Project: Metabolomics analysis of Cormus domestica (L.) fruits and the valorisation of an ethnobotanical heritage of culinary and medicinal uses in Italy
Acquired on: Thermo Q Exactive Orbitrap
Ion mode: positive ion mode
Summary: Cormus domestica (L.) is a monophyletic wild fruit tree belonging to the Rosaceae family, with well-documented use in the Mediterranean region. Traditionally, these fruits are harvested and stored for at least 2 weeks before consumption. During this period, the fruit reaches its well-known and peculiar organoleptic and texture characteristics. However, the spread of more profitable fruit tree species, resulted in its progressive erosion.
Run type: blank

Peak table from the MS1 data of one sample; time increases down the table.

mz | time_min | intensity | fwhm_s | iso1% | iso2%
431.9169 | 12.80 | 3.0e5 | 4 | - | -
179.0673 | 12.80 | 3.0e5 | 2 | - | -
157.0018 | 12.81 | 2.8e5 | 4 | - | -
393.2090 | 12.81 | 2.8e5 | 3 | - | -
245.1284 | 12.81 | 3.8e5 | 16 | - | -
168.9191 | 12.81 | 3.4e5 | 9 | - | -
179.1038 | 12.81 | 2.8e5 | 6 | - | -
380.8755 | 12.82 | 1.4e6 | 93 | - | -
551.4430 | 12.82 | 9.4e5 | 3 | - | -
333.0485 | 12.82 | 4.3e5 | 11 | - | -
281.1358 | 12.82 | 3.2e5 | 7 | - | -
575.4120 | 12.82 | 2.9e5 | 2 | - | -
367.2451 | 12.82 | 3.8e5 | 3 | - | -
529.4609 | 12.82 | 3.7e5 | 2 | - | -
149.0230 | 12.83 | 1.5e6 | 5 | - | -
304.8943 | 12.83 | 8.3e5 | 57 | - | -
313.9565 | 12.83 | 3.7e5 | 9 | - | -
440.8689 | 12.83 | 3.7e5 | 13 | - | -
129.9594 | 12.83 | 2.9e5 | 2 | - | -
237.1457 | 12.84 | 9.8e5 | 124 | - | -
523.6002 | 12.84 | 3.1e5 | 9 | - | -
155.1039 | 12.85 | 6.1e5 | 33 | - | -
165.9878 | 12.85 | 3.4e5 | 3 | - | -
130.9635 | 12.85 | 3.3e5 | 6 | - | -
314.9310 | 12.85 | 3.1e5 | 3 | - | -
152.0083 | 12.85 | 3.0e5 | 4 | - | -
306.8943 | 12.85 | 2.8e5 | 3 | - | -
211.1299 | 12.85 | 3.9e5 | 107 | - | -
322.9515 | 12.85 | 2.5e5 | 3 | - | -
172.0941 | 12.86 | 3.8e5 | 5 | - | -
129.0300 | 12.86 | 2.1e6 | 89 | - | -
139.0728 | 12.86 | 7.9e5 | 40 | - | -
213.1092 | 12.86 | 6.4e5 | 127 | - | -
101.0031 | 12.86 | 3.1e5 | 3 | - | -
381.2973 | 12.86 | 2.9e5 | 5 | - | -
247.8987 | 12.86 | 2.7e5 | 4 | - | -
341.1568 | 12.87 | 8.8e5 | 128 | - | -
172.9876 | 12.87 | 6.7e5 | 5 | - | -
183.0987 | 12.87 | 5.6e5 | 62 | - | -
571.3870 | 12.87 | 4.0e5 | 6 | - | -
